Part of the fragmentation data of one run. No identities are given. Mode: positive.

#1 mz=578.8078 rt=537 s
103.076 / 100, 124.085 / 20, 145.069 / 28, 147.066 / 25, 147.101 / 30, 149.043 / 23, 181.066 / 30, 199.096 / 24, 225.043 / 66, 243.124 / 27, 254.097 / 19, 258.146 / 20, 275.146 / 19, 281.046 / 23, 299.059 / 61, 319.173 / 24, 345.186 / 29, 477.263 / 20, 512.934 / 19, 522.219 / 19, 539.238 / 26, 555.195 / 31

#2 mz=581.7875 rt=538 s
103.076 / 18, 103.092 / 6, 104.077 / 6, 105.082 / 6, 112.052 / 6, 147.099 / 8, 149.046 / 9, 170.027 / 6, 172.099 / 7, 189.050 / 5, 210.128 / 6, 237.084 / 6, 254.099 / 7, 273.138 / 6, 345.300 / 6, 451.249 / 7, 457.929 / 6, 509.246 / 7, 526.275 / 6, 556.181 / 6, 567.248 / 7, 581.785 / 100

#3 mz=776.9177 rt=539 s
102.068 / 36, 103.075 / 100, 104.080 / 22, 124.092 / 21, 147.047 / 28, 147.103 / 44, 151.091 / 21, 163.060 / 32, 166.092 / 31, 207.088 / 23, 234.142 / 25, 319.180 / 31, 359.023 / 22, 394.145 / 23, 407.223 / 21, 465.217 / 25, 553.276 / 21, 583.404 / 22, 597.307 / 30, 671.306 / 24, 754.050 / 21, 759.379 / 31

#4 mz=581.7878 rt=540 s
88.048 / 11, 103.075 / 40, 107.967 / 12, 147.068 / 11, 147.110 / 11, 164.924 / 11, 173.098 / 14, 178.116 / 13, 193.197 / 11, 212.092 / 10, 254.107 / 14, 301.070 / 10, 303.823 / 14, 336.906 / 10, 385.123 / 14, 420.157 / 11, 452.260 / 10, 469.377 / 12, 553.213 / 10, 558.016 / 15, 579.343 / 11, 581.780 / 100

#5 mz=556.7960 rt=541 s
101.067 / 23, 103.024 / 29, 103.076 / 100, 114.097 / 38, 115.966 / 25, 145.069 / 23, 147.045 / 23, 147.103 / 35, 149.044 / 59, 151.091 / 27, 172.100 / 33, 189.095 / 36, 195.047 / 28, 225.042 / 27, 281.062 / 34, 282.052 / 34, 299.062 / 37, 319.172 / 24, 325.064 / 24, 349.186 / 25, 363.188 / 23, 524.270 / 23

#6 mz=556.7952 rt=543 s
103.077 / 100, 132.983 / 39, 148.049 / 37, 149.045 / 39, 175.015 / 37, 178.013 / 38, 184.890 / 54, 185.080 / 38, 195.053 / 37, 198.111 / 41, 220.091 / 37, 237.081 / 48, 260.811 / 43, 275.169 / 47, 291.119 / 45, 299.076 / 45, 301.055 / 40, 316.066 / 42, 407.230 / 65, 515.364 / 46, 553.225 / 40, 554.271 / 41

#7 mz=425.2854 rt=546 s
91.054 / 12, 107.088 / 10, 129.073 / 8, 135.052 / 7, 161.062 / 7, 163.057 / 7, 167.998 / 8, 172.096 / 8, 173.103 / 7, 184.888 / 9, 198.948 / 11, 215.097 / 9, 227.125 / 8, 251.037 / 7, 253.175 / 8, 255.194 / 8, 273.217 / 7, 343.205 / 8, 359.192 / 7, 380.157 / 9, 423.346 / 7, 425.287 / 100

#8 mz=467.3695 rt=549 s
104.970 / 7, 107.074 / 9, 109.071 / 8, 137.137 / 6, 155.051 / 8, 172.097 / 11, 189.033 / 6, 193.029 / 6, 195.100 / 6, 201.865 / 7, 209.109 / 6, 244.158 / 8, 249.145 / 7, 254.103 / 7, 255.108 / 7, 256.928 / 6, 287.175 / 11, 288.179 / 6, 302.224 / 7, 344.197 / 6, 429.274 / 6, 467.368 / 100

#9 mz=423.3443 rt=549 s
87.043 / 10, 109.096 / 8, 140.065 / 7, 153.013 / 7, 162.907 / 7, 172.096 / 33, 173.103 / 12, 174.993 / 7, 181.090 / 7, 191.092 / 7, 194.091 / 8, 200.058 / 8, 207.076 / 7, 227.201 / 8, 239.145 / 8, 241.136 / 7, 254.098 / 15, 296.134 / 8, 421.196 / 10, 421.248 / 9, 421.367 / 8, 423.343 / 100

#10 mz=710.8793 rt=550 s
99.084 / 40, 102.065 / 36, 103.074 / 100, 109.102 / 61, 133.052 / 42, 143.067 / 36, 146.091 / 39, 147.046 / 49, 163.060 / 42, 168.108 / 36, 173.103 / 38, 190.123 / 64, 190.910 / 41, 249.082 / 49, 275.143 / 39, 297.120 / 36, 301.692 / 38, 359.018 / 44, 409.261 / 46, 409.931 / 38, 416.056 / 39, 652.079 / 40

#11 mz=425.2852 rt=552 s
87.046 / 11, 105.954 / 12, 130.998 / 11, 149.084 / 12, 157.023 / 15, 167.085 / 10, 172.098 / 29, 173.096 / 11, 185.889 / 11, 186.117 / 19, 196.096 / 12, 203.016 / 12, 218.989 / 11, 253.871 / 11, 284.166 / 11, 285.126 / 11, 286.844 / 12, 302.082 / 12, 312.321 / 10, 389.285 / 10, 423.344 / 19, 425.286 / 100

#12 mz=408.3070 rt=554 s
94.023 / 50, 108.041 / 33, 122.059 / 31, 123.071 / 30, 156.100 / 30, 161.077 / 31, 164.104 / 48, 178.121 / 93, 183.038 / 34, 183.086 / 31, 185.131 / 38, 192.138 / 30, 206.152 / 56, 230.958 / 36, 234.078 / 37, 239.105 / 30, 250.179 / 100, 252.138 / 33, 266.173 / 59, 278.222 / 34, 316.133 / 28, 363.307 / 32

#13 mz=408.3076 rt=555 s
63.079 / 14, 81.021 / 15, 107.089 / 15, 136.077 / 26, 138.061 / 14, 150.083 / 34, 164.105 / 15, 167.103 / 14, 168.000 / 21, 206.155 / 21, 214.255 / 23, 221.178 / 22, 239.067 / 14, 242.286 / 19, 248.162 / 46, 250.176 / 100, 266.162 / 32, 298.300 / 15, 308.146 / 14, 325.151 / 15, 342.130 / 14, 406.318 / 14

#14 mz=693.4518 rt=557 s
90.977 / 9, 124.083 / 7, 131.055 / 7, 146.089 / 7, 168.112 / 7, 171.100 / 7, 172.095 / 7, 177.094 / 7, 190.116 / 12, 211.095 / 10, 227.121 / 9, 246.129 / 7, 256.160 / 8, 284.814 / 8, 437.209 / 11, 471.308 / 7, 505.347 / 26, 506.356 / 18, 507.343 / 7, 691.343 / 15, 691.845 / 18, 693.453 / 100

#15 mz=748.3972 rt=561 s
102.068 / 20, 103.075 / 100, 104.079 / 22, 124.077 / 31, 129.072 / 23, 145.069 / 25, 147.048 / 36, 147.100 / 21, 149.046 / 24, 151.085 / 67, 157.105 / 18, 160.089 / 18, 177.111 / 36, 193.112 / 52, 195.108 / 27, 225.044 / 25, 241.081 / 23, 299.066 / 24, 357.068 / 22, 477.262 / 27, 479.262 / 21, 745.329 / 22

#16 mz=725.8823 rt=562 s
103.075 / 100, 147.102 / 65, 151.086 / 31, 173.096 / 42, 186.120 / 21, 189.094 / 22, 191.077 / 29, 195.108 / 21, 199.095 / 19, 207.121 / 18, 212.132 / 22, 232.119 / 19, 239.080 / 18, 281.048 / 31, 299.057 / 27, 355.070 / 26, 359.037 / 18, 408.230 / 20, 433.242 / 36, 495.274 / 19, 539.300 / 23, 643.231 / 20

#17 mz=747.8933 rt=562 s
102.068 / 40, 103.020 / 17, 103.076 / 100, 117.094 / 17, 129.074 / 26, 133.087 / 22, 146.099 / 20, 147.066 / 24, 147.102 / 56, 149.048 / 27, 151.086 / 43, 161.119 / 17, 172.097 / 20, 173.097 / 37, 175.134 / 19, 191.127 / 22, 195.109 / 43, 265.144 / 19, 281.058 / 22, 305.152 / 29, 653.375 / 21, 745.345 / 18

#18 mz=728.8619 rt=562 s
102.069 / 17, 103.075 / 23, 147.101 / 14, 149.044 / 13, 151.087 / 11, 167.056 / 11, 173.097 / 17, 177.112 / 7, 195.113 / 7, 205.135 / 7, 236.160 / 7, 299.066 / 7, 319.170 / 9, 355.065 / 8, 363.195 / 10, 433.244 / 10, 451.256 / 8, 521.292 / 7, 698.283 / 7, 715.337 / 7, 726.382 / 9, 728.863 / 100

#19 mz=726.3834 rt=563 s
103.076 / 100, 124.082 / 28, 129.072 / 24, 133.085 / 21, 147.047 / 40, 147.104 / 90, 149.046 / 20, 151.085 / 48, 152.087 / 22, 173.095 / 33, 175.059 / 19, 192.072 / 19, 225.043 / 18, 237.081 / 19, 281.041 / 19, 345.189 / 19, 355.070 / 23, 407.227 / 30, 447.284 / 22, 495.275 / 19, 641.336 / 20, 701.329 / 21

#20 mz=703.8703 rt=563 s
103.078 / 100, 117.093 / 33, 129.072 / 37, 145.069 / 39, 147.051 / 36, 147.103 / 51, 149.042 / 34, 151.084 / 42, 167.064 / 34, 173.097 / 54, 177.112 / 34, 189.095 / 37, 191.125 / 36, 193.077 / 39, 210.106 / 54, 225.043 / 36, 233.119 / 34, 268.108 / 43, 355.067 / 72, 399.091 / 38, 451.249 / 32, 701.314 / 34

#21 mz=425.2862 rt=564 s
103.072 / 9, 116.970 / 10, 119.976 / 10, 134.058 / 11, 137.037 / 11, 150.083 / 12, 167.044 / 10, 172.996 / 10, 173.102 / 14, 179.033 / 9, 183.124 / 12, 192.016 / 10, 193.078 / 10, 201.021 / 11, 201.170 / 10, 208.062 / 10, 240.170 / 10, 255.108 / 17, 284.809 / 10, 363.214 / 10, 422.259 / 11, 425.288 / 100

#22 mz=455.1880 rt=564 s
80.949 / 8, 123.102 / 6, 158.995 / 6, 172.097 / 6, 190.032 / 6, 202.099 / 6, 209.092 / 7, 210.142 / 8, 223.092 / 6, 245.082 / 6, 255.118 / 6, 277.211 / 7, 283.255 / 5, 285.179 / 6, 303.830 / 6, 313.076 / 6, 355.183 / 6, 367.181 / 6, 393.348 / 6, 417.212 / 6, 453.349 / 6, 455.188 / 100

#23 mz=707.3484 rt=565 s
102.071 / 6, 103.075 / 20, 145.070 / 5, 146.093 / 9, 147.050 / 5, 147.104 / 6, 148.107 / 6, 149.044 / 6, 151.085 / 6, 195.127 / 4, 207.031 / 6, 217.122 / 6, 225.044 / 9, 266.999 / 6, 389.219 / 5, 400.108 / 5, 436.243 / 6, 447.304 / 7, 699.985 / 5, 704.803 / 5, 705.797 / 5, 707.348 / 100

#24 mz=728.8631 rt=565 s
102.069 / 34, 103.076 / 36, 117.092 / 18, 124.080 / 29, 146.094 / 31, 147.102 / 31, 151.084 / 30, 163.064 / 12, 173.097 / 25, 176.064 / 16, 186.125 / 20, 190.118 / 26, 193.108 / 12, 195.113 / 15, 207.081 / 22, 212.129 / 12, 233.172 / 15, 355.077 / 14, 451.253 / 17, 554.381 / 16, 599.506 / 13, 728.862 / 100

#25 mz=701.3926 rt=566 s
103.076 / 100, 147.050 / 52, 147.102 / 41, 149.046 / 20, 151.087 / 19, 175.131 / 28, 189.095 / 29, 191.075 / 23, 195.050 / 19, 195.109 / 22, 219.085 / 17, 222.075 / 19, 225.042 / 26, 235.158 / 23, 237.078 / 24, 239.096 / 18, 251.060 / 18, 325.075 / 16, 355.068 / 29, 419.230 / 19, 495.283 / 17, 699.325 / 32

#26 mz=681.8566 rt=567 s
103.076 / 100, 104.079 / 27, 129.073 / 23, 145.069 / 22, 147.048 / 53, 147.102 / 71, 149.042 / 32, 151.086 / 25, 167.056 / 27, 173.098 / 23, 181.072 / 22, 189.094 / 39, 207.031 / 21, 226.042 / 24, 239.094 / 22, 241.097 / 24, 251.057 / 23, 299.066 / 35, 355.068 / 37, 363.205 / 21, 389.216 / 21, 407.223 / 24

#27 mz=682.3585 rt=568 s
103.075 / 100, 124.082 / 19, 145.068 / 26, 147.048 / 30, 147.102 / 43, 149.044 / 26, 151.082 / 18, 167.056 / 20, 173.098 / 22, 191.072 / 18, 225.043 / 21, 237.079 / 23, 252.110 / 17, 281.047 / 16, 285.007 / 19, 299.062 / 29, 345.184 / 26, 355.065 / 27, 451.248 / 19, 477.275 / 18, 599.212 / 16, 600.212 / 17

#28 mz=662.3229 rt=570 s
103.076 / 10, 117.089 / 4, 147.104 / 7, 167.057 / 4, 173.100 / 3, 207.030 / 3, 214.118 / 3, 225.042 / 4, 232.119 / 3, 237.088 / 3, 251.123 / 3, 300.065 / 3, 348.174 / 4, 355.071 / 6, 389.209 / 4, 390.186 / 4, 403.198 / 4, 495.284 / 3, 659.464 / 3, 660.324 / 3, 660.534 / 4, 662.322 / 100

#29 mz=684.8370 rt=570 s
102.967 / 4, 103.076 / 23, 129.073 / 6, 147.103 / 7, 149.048 / 8, 151.085 / 15, 167.059 / 5, 199.090 / 8, 223.065 / 6, 235.150 / 5, 243.116 / 6, 299.064 / 5, 319.176 / 5, 439.197 / 5, 451.257 / 5, 477.277 / 6, 495.277 / 6, 521.289 / 5, 531.603 / 4, 598.236 / 6, 641.241 / 5, 684.837 / 100

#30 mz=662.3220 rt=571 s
103.076 / 21, 147.048 / 5, 147.066 / 5, 147.102 / 7, 167.057 / 11, 173.101 / 7, 191.127 / 4, 237.072 / 5, 239.098 / 5, 243.078 / 6, 249.074 / 4, 282.118 / 5, 285.009 / 5, 357.074 / 6, 389.206 / 5, 391.213 / 4, 403.230 / 6, 433.242 / 5, 597.230 / 4, 641.332 / 4, 659.506 / 5, 662.323 / 100

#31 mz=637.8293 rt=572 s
89.062 / 25, 103.075 / 100, 115.075 / 34, 147.049 / 43, 147.104 / 33, 148.100 / 30, 149.042 / 57, 167.056 / 53, 175.057 / 32, 177.111 / 34, 189.105 / 29, 191.073 / 32, 193.072 / 27, 217.108 / 27, 225.038 / 40, 237.085 / 33, 251.115 / 35, 299.058 / 27, 356.069 / 33, 389.203 / 30, 599.229 / 26, 627.298 / 27

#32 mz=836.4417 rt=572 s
103.076 / 100, 106.949 / 16, 124.079 / 16, 147.102 / 71, 149.045 / 18, 151.085 / 22, 159.105 / 32, 207.084 / 24, 207.789 / 16, 219.087 / 18, 237.079 / 17, 238.098 / 19, 251.113 / 23, 299.058 / 18, 311.096 / 27, 355.066 / 19, 359.033 / 31, 363.196 / 27, 823.941 / 16, 832.728 / 17, 833.392 / 26, 834.417 / 16

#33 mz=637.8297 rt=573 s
103.076 / 100, 147.067 / 23, 147.104 / 31, 149.044 / 46, 151.025 / 14, 167.054 / 16, 172.099 / 16, 173.097 / 19, 207.030 / 17, 207.090 / 14, 221.084 / 16, 225.045 / 18, 239.092 / 15, 299.056 / 22, 345.190 / 23, 356.066 / 19, 389.205 / 15, 479.277 / 15, 525.197 / 14, 599.206 / 27, 613.247 / 16, 627.305 / 15

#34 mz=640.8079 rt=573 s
103.075 / 29, 133.089 / 9, 147.069 / 6, 147.102 / 9, 149.044 / 12, 166.092 / 4, 167.055 / 6, 177.038 / 4, 237.081 / 5, 239.088 / 6, 243.125 / 4, 281.055 / 5, 284.819 / 4, 285.016 / 4, 301.161 / 6, 345.189 / 6, 346.189 / 5, 356.069 / 4, 599.223 / 5, 627.291 / 4, 638.497 / 4, 640.812 / 100

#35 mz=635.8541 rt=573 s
103.076 / 100, 129.071 / 18, 145.063 / 20, 147.046 / 27, 147.063 / 18, 147.101 / 34, 149.045 / 41, 177.040 / 21, 189.092 / 19, 207.029 / 14, 239.100 / 15, 240.086 / 25, 251.118 / 18, 255.095 / 16, 281.054 / 23, 299.062 / 51, 355.071 / 21, 389.212 / 22, 393.086 / 24, 523.215 / 19, 525.202 / 16, 627.308 / 14

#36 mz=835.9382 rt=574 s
103.076 / 100, 133.088 / 16, 147.103 / 43, 172.095 / 19, 183.105 / 26, 195.125 / 16, 207.087 / 15, 225.041 / 16, 237.080 / 21, 251.064 / 21, 251.112 / 22, 299.065 / 55, 331.748 / 15, 335.175 / 15, 359.027 / 18, 379.188 / 15, 451.247 / 19, 745.338 / 17, 746.340 / 17, 833.966 / 19, 834.383 / 27, 835.931 / 20

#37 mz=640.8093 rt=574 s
103.077 / 11, 119.057 / 4, 147.101 / 5, 167.053 / 5, 173.106 / 5, 181.079 / 4, 190.121 / 4, 221.086 / 4, 225.037 / 4, 235.153 / 4, 245.238 / 4, 299.062 / 5, 301.169 / 4, 345.183 / 4, 356.199 / 4, 391.222 / 4, 495.281 / 4, 584.262 / 4, 597.224 / 4, 599.226 / 4, 640.810 / 100

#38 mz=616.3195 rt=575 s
103.076 / 100, 147.051 / 15, 147.065 / 22, 147.102 / 19, 149.043 / 15, 172.097 / 22, 189.096 / 16, 191.076 / 13, 210.107 / 15, 221.090 / 13, 235.160 / 14, 239.095 / 15, 246.124 / 16, 282.052 / 14, 285.016 / 14, 299.064 / 16, 357.068 / 13, 481.174 / 13, 509.156 / 16, 541.134 / 13, 597.298 / 15, 614.366 / 22

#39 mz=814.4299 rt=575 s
103.076 / 100, 104.079 / 17, 124.078 / 13, 133.088 / 21, 147.046 / 38, 147.101 / 51, 191.069 / 14, 196.051 / 13, 207.087 / 17, 219.089 / 15, 281.053 / 14, 297.052 / 17, 299.061 / 19, 301.063 / 14, 327.680 / 11, 355.066 / 11, 389.208 / 12, 688.269 / 12, 715.347 / 13, 789.364 / 12, 812.422 / 14, 814.420 / 24

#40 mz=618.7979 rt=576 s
103.075 / 12, 125.991 / 9, 221.082 / 6, 248.980 / 6, 287.945 / 6, 289.943 / 6, 291.943 / 9, 331.954 / 10, 351.961 / 9, 352.944 / 7, 354.941 / 6, 393.970 / 31, 395.968 / 7, 413.979 / 14, 415.971 / 9, 455.986 / 16, 457.980 / 6, 475.993 / 22, 477.990 / 34, 540.006 / 100, 558.015 / 34, 618.797 / 71

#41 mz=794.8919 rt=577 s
80.050 / 5, 103.077 / 11, 115.080 / 5, 124.082 / 6, 131.096 / 5, 147.045 / 5, 147.102 / 9, 186.113 / 6, 190.098 / 5, 193.070 / 6, 200.134 / 5, 263.202 / 5, 384.063 / 5, 389.215 / 5, 451.249 / 5, 488.318 / 5, 558.833 / 5, 641.930 / 5, 786.567 / 5, 791.146 / 5, 792.214 / 5, 794.895 / 100

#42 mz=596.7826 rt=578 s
81.075 / 6, 89.058 / 6, 103.074 / 18, 116.071 / 5, 147.070 / 9, 149.046 / 11, 172.074 / 5, 221.087 / 9, 239.095 / 7, 240.101 / 13, 247.119 / 6, 275.150 / 13, 294.167 / 5, 301.158 / 6, 319.166 / 6, 389.221 / 6, 391.208 / 14, 465.023 / 6, 523.217 / 5, 583.290 / 8, 594.027 / 6, 596.783 / 100

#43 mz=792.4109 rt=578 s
103.076 / 100, 104.078 / 27, 117.090 / 23, 146.093 / 53, 147.102 / 32, 175.065 / 33, 175.128 / 26, 186.128 / 38, 191.070 / 28, 207.087 / 28, 217.134 / 24, 219.087 / 29, 255.087 / 24, 281.097 / 26, 299.058 / 23, 415.053 / 26, 539.249 / 29, 583.289 / 23, 583.328 / 26, 789.322 / 32, 789.373 / 24, 790.301 / 41

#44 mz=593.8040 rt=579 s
103.075 / 100, 147.048 / 49, 147.106 / 52, 149.045 / 54, 151.096 / 38, 167.055 / 44, 172.097 / 40, 191.150 / 32, 221.082 / 44, 225.042 / 51, 227.025 / 35, 237.081 / 39, 241.088 / 31, 254.097 / 32, 275.157 / 39, 281.051 / 43, 300.061 / 32, 319.168 / 34, 355.068 / 47, 451.262 / 31, 525.190 / 37, 555.191 / 39

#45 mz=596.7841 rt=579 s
101.073 / 6, 102.069 / 5, 103.074 / 5, 147.068 / 7, 149.072 / 5, 151.081 / 5, 151.113 / 6, 167.060 / 8, 172.099 / 7, 184.982 / 6, 199.096 / 6, 261.122 / 5, 307.131 / 5, 319.166 / 6, 345.192 / 5, 393.207 / 5, 479.186 / 7, 480.197 / 6, 508.262 / 5, 523.220 / 6, 555.185 / 6, 596.784 / 100

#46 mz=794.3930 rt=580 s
102.065 / 9, 103.076 / 23, 146.095 / 12, 147.102 / 8, 168.106 / 12, 191.128 / 14, 209.115 / 8, 237.080 / 12, 251.057 / 8, 255.093 / 10, 363.206 / 7, 388.220 / 7, 407.225 / 9, 451.244 / 8, 699.340 / 10, 715.348 / 8, 729.388 / 9, 738.710 / 8, 767.828 / 7, 791.905 / 8, 792.408 / 7, 794.392 / 100

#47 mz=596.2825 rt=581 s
103.075 / 13, 104.079 / 21, 107.965 / 7, 147.067 / 11, 147.101 / 13, 148.105 / 7, 149.043 / 7, 151.071 / 7, 151.095 / 7, 151.152 / 9, 157.996 / 7, 167.060 / 10, 221.084 / 9, 234.127 / 9, 258.056 / 8, 293.148 / 7, 363.209 / 9, 407.234 / 8, 433.244 / 8, 436.256 / 8, 553.266 / 11, 596.282 / 100

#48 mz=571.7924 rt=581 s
69.907 / 30, 103.073 / 100, 147.069 / 30, 147.099 / 38, 149.045 / 70, 174.106 / 29, 226.075 / 28, 239.098 / 91, 240.094 / 29, 246.135 / 32, 257.137 / 29, 266.081 / 31, 275.149 / 68, 300.064 / 57, 355.065 / 34, 481.199 / 32, 523.208 / 50, 553.268 / 43, 555.206 / 32, 567.367 / 29, 569.246 / 32

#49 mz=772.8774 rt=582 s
103.076 / 14, 104.081 / 7, 117.093 / 5, 129.073 / 5, 146.094 / 11, 162.109 / 6, 168.109 / 5, 172.092 / 8, 177.124 / 6, 225.045 / 6, 229.953 / 5, 231.119 / 6, 235.126 / 5, 237.074 / 6, 282.847 / 5, 299.060 / 6, 378.194 / 5, 521.289 / 5, 525.356 / 7, 694.417 / 5, 729.331 / 5, 772.879 / 100

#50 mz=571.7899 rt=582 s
76.957 / 25, 103.075 / 100, 124.088 / 33, 165.033 / 27, 167.056 / 32, 168.057 / 29, 189.092 / 33, 208.081 / 36, 209.126 / 34, 225.040 / 52, 239.100 / 67, 311.874 / 25, 319.168 / 30, 345.187 / 34, 363.196 / 27, 383.078 / 26, 419.014 / 27, 482.165 / 30, 509.262 / 38, 523.232 / 25, 539.261 / 33, 568.030 / 31

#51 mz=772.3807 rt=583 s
103.076 / 22, 104.075 / 7, 147.100 / 11, 151.093 / 7, 159.108 / 8, 166.066 / 9, 173.102 / 7, 176.103 / 12, 189.093 / 7, 215.141 / 9, 226.042 / 7, 228.031 / 7, 237.078 / 13, 266.175 / 7, 284.820 / 11, 287.110 / 8, 351.241 / 7, 373.169 / 7, 389.210 / 10, 671.329 / 7, 698.473 / 7, 772.374 / 100

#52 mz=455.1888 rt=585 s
72.071 / 4, 100.074 / 5, 113.066 / 6, 135.115 / 5, 158.081 / 4, 171.084 / 5, 172.098 / 11, 181.122 / 5, 186.109 / 5, 196.988 / 5, 210.195 / 4, 213.990 / 4, 222.113 / 5, 235.184 / 4, 245.076 / 4, 254.095 / 4, 271.187 / 4, 284.818 / 4, 285.818 / 4, 352.158 / 5, 453.338 / 6, 455.188 / 100

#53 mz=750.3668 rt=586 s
102.068 / 7, 103.077 / 14, 124.081 / 11, 133.092 / 9, 147.102 / 9, 153.102 / 9, 157.092 / 9, 161.118 / 7, 187.108 / 8, 197.778 / 11, 207.786 / 10, 212.136 / 7, 254.101 / 10, 254.147 / 7, 299.173 / 7, 431.163 / 7, 496.334 / 8, 583.398 / 8, 612.406 / 8, 641.950 / 9, 642.429 / 7, 750.364 / 100

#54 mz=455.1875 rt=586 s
111.046 / 5, 148.931 / 7, 157.100 / 7, 163.146 / 5, 165.109 / 6, 172.097 / 6, 213.148 / 6, 216.046 / 5, 234.949 / 7, 256.113 / 5, 288.135 / 6, 299.035 / 5, 317.198 / 5, 344.806 / 5, 378.890 / 5, 396.319 / 5, 397.163 / 6, 413.283 / 6, 434.389 / 5, 435.368 / 6, 453.266 / 5, 455.190 / 100

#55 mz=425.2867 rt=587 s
87.043 / 8, 124.092 / 7, 143.129 / 6, 164.094 / 8, 172.093 / 5, 173.100 / 15, 186.114 / 6, 202.908 / 8, 223.098 / 5, 227.050 / 5, 244.127 / 5, 245.122 / 7, 254.095 / 9, 255.102 / 5, 258.131 / 5, 281.138 / 5, 320.087 / 7, 328.973 / 5, 334.310 / 5, 353.192 / 6, 365.193 / 9, 425.284 / 100

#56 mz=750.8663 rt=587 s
103.077 / 28, 124.081 / 17, 129.069 / 11, 146.099 / 11, 164.096 / 10, 175.117 / 10, 194.076 / 12, 197.108 / 10, 207.789 / 10, 212.140 / 10, 215.143 / 13, 254.098 / 10, 275.145 / 10, 279.181 / 10, 363.206 / 12, 371.244 / 14, 371.746 / 10, 612.411 / 12, 612.925 / 16, 670.438 / 12, 699.474 / 11, 750.866 / 100

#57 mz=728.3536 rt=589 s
89.060 / 10, 103.077 / 39, 124.081 / 22, 146.098 / 19, 147.098 / 18, 168.108 / 16, 175.130 / 14, 190.122 / 13, 197.787 / 10, 200.917 / 11, 225.053 / 10, 271.161 / 10, 276.160 / 12, 291.220 / 16, 319.174 / 25, 343.069 / 12, 496.327 / 13, 519.313 / 12, 525.854 / 19, 609.556 / 12, 670.948 / 14, 728.351 / 100

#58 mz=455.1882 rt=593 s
97.105 / 8, 111.042 / 4, 133.100 / 5, 147.052 / 5, 149.023 / 4, 155.086 / 5, 171.004 / 5, 172.096 / 8, 186.112 / 6, 211.129 / 5, 221.004 / 5, 241.201 / 4, 243.097 / 5, 277.241 / 4, 293.168 / 4, 313.132 / 5, 313.157 / 5, 327.086 / 5, 357.198 / 5, 402.179 / 4, 453.336 / 8, 455.190 / 100

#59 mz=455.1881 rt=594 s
121.100 / 4, 158.084 / 4, 163.062 / 6, 172.101 / 6, 173.102 / 4, 178.122 / 6, 194.124 / 5, 224.133 / 4, 226.206 / 4, 235.175 / 4, 240.081 / 4, 246.195 / 4, 255.051 / 4, 271.168 / 4, 284.140 / 5, 289.064 / 5, 299.053 / 4, 327.209 / 4, 411.176 / 4, 453.338 / 5, 453.435 / 5, 455.189 / 100

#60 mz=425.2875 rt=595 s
87.049 / 8, 95.045 / 8, 95.088 / 6, 126.957 / 6, 137.140 / 7, 140.902 / 7, 153.097 / 5, 154.001 / 7, 172.096 / 11, 188.908 / 5, 195.084 / 5, 197.072 / 7, 206.990 / 7, 208.107 / 8, 240.084 / 6, 254.107 / 7, 255.102 / 5, 269.203 / 6, 358.292 / 6, 378.322 / 6, 423.327 / 6, 425.286 / 100

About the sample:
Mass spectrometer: maXis
Run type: blank
Method: C18 reversed phase, positive mode, LC-MS/MS, maXis Impact
Title: Swab background analysis of catchall buccal swabs
Keywords: Swab background
MassIVE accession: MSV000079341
